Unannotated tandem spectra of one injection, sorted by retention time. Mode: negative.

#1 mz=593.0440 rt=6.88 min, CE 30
m_z = { 296.0892, 314.1009, 346.0693, 348.0730, 380.0594, 495.0826, 495.1308 };
RelativeIntensity = { 89, 74, 563, 48, 38, 1000, 72 };

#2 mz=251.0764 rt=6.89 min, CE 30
m_z = { 238.8915 };
RelativeIntensity = { 1000 };

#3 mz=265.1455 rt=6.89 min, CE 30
m_z = { 79.9585, 96.9583, 182.9230, 265.1453 };
RelativeIntensity = { 38, 1000, 57, 640 };

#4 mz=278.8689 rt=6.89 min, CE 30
m_z = { 260.8583 };
RelativeIntensity = { 1000 };

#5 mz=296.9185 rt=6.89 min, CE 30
m_z = { 96.9587, 174.9317, 198.9547 };
RelativeIntensity = { 1000, 240, 120 };

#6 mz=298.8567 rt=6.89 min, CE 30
m_z = { 280.8476, 298.8591 };
RelativeIntensity = { 1000, 64 };

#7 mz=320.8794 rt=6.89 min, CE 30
m_z = { 158.9252, 240.8705, 260.8593 };
RelativeIntensity = { 48, 49, 1000 };

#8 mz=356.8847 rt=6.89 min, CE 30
m_z = { 96.9611 };
RelativeIntensity = { 1000 };

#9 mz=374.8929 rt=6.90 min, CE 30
m_z = { 79.9604, 96.9598, 198.9488, 258.9306, 276.8388, 278.9075, 294.8438 };
RelativeIntensity = { 70, 1000, 110, 503, 748, 130, 67 };

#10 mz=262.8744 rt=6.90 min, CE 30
m_z = { 158.9274, 158.9384, 160.9286 };
RelativeIntensity = { 221, 331, 1000 };

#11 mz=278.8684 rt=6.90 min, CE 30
m_z = { 260.8599 };
RelativeIntensity = { 1000 };

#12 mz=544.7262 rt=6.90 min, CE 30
m_z = { 238.8894, 238.8999, 260.8690, 264.8828, 298.8548, 322.8383, 464.7547, 464.7774, 544.7251 };
RelativeIntensity = { 120, 31, 32, 7, 23, 32, 38, 10, 1000 };

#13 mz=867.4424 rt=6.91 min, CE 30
m_z = { 238.8893, 867.4496 };
RelativeIntensity = { 104, 1000 };

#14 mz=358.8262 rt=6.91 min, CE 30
m_z = { 59.0144, 96.9583, 158.9233, 217.0021, 238.8888, 240.9163, 256.8839, 256.8988, 260.8609, 260.8984, 276.8380, 278.8727, 314.8499, 316.8340 };
RelativeIntensity = { 66, 38, 105, 90, 1000, 45, 41, 62, 587, 31, 608, 219, 102, 103 };

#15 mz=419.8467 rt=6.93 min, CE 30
m_z = { 59.0152, 116.9327, 159.8958, 276.8415, 280.8452, 358.8137, 376.0888, 401.8299 };
RelativeIntensity = { 161, 312, 166, 87, 132, 249, 204, 1000 };

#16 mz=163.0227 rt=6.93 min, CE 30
m_z = { 44.9979, 57.0002, 75.0052, 105.0187 };
RelativeIntensity = { 164, 737, 423, 1000 };

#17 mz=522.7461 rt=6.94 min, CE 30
m_z = { 78.9621, 159.8914, 238.8904, 300.8521, 358.8438, 409.0432, 440.7906, 442.7638, 442.7845, 442.8302, 504.7392 };
RelativeIntensity = { 63, 36, 1000, 65, 53, 76, 178, 119, 178, 59, 127 };

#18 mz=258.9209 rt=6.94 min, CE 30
m_z = { 78.9575, 136.9454 };
RelativeIntensity = { 1000, 878 };

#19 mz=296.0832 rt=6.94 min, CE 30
m_z = { 59.0143, 128.0353, 234.0899 };
RelativeIntensity = { 418, 616, 1000 };

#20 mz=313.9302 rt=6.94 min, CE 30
m_z = { 61.9885 };
RelativeIntensity = { 1000 };

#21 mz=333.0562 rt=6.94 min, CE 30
m_z = { 78.9597, 138.9851, 152.9951, 241.0063, 241.0161, 333.0562 };
RelativeIntensity = { 359, 182, 1000, 120, 657, 808 };

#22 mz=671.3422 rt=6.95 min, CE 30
m_z = { 671.3512, 671.3754 };
RelativeIntensity = { 1000, 375 };

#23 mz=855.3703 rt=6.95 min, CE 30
m_z = { 837.3778, 855.3651 };
RelativeIntensity = { 104, 1000 };

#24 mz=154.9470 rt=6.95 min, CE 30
m_z = { 59.0150, 76.9684, 136.9375 };
RelativeIntensity = { 1000, 44, 47 };

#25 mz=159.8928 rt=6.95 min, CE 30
m_z = { 59.0147, 60.0145, 88.0405 };
RelativeIntensity = { 1000, 155, 846 };

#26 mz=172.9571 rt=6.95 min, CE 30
m_z = { 76.9693, 136.9373, 154.9457 };
RelativeIntensity = { 39, 1000, 58 };

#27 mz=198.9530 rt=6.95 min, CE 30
m_z = { 42.9999, 116.9283, 116.9549 };
RelativeIntensity = { 337, 222, 1000 };

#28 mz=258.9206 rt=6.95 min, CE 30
m_z = { 240.9146 };
RelativeIntensity = { 1000 };

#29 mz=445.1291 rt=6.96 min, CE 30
m_z = { 61.9881 };
RelativeIntensity = { 1000 };

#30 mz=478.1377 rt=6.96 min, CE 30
m_z = { 61.9886 };
RelativeIntensity = { 1000 };

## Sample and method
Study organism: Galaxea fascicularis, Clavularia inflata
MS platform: ABI Sciex 6600 TripleTOF
Preparation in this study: Frozen holobiont ground, extracted with methanol/acetonitrile/water (2:2:1), dried, reconstituted in acetonitrile/water; HILIC (BEH Amide) LC-MS/MS on TripleTOF 6600, IDA, positive and negative modes.
Study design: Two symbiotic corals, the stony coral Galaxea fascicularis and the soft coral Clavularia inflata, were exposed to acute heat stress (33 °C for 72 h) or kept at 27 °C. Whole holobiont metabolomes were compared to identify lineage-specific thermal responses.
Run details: material: whole coral holobiont; method: HILIC, negative mode; treatment: heat stress (33 °C); time: 72 h
Data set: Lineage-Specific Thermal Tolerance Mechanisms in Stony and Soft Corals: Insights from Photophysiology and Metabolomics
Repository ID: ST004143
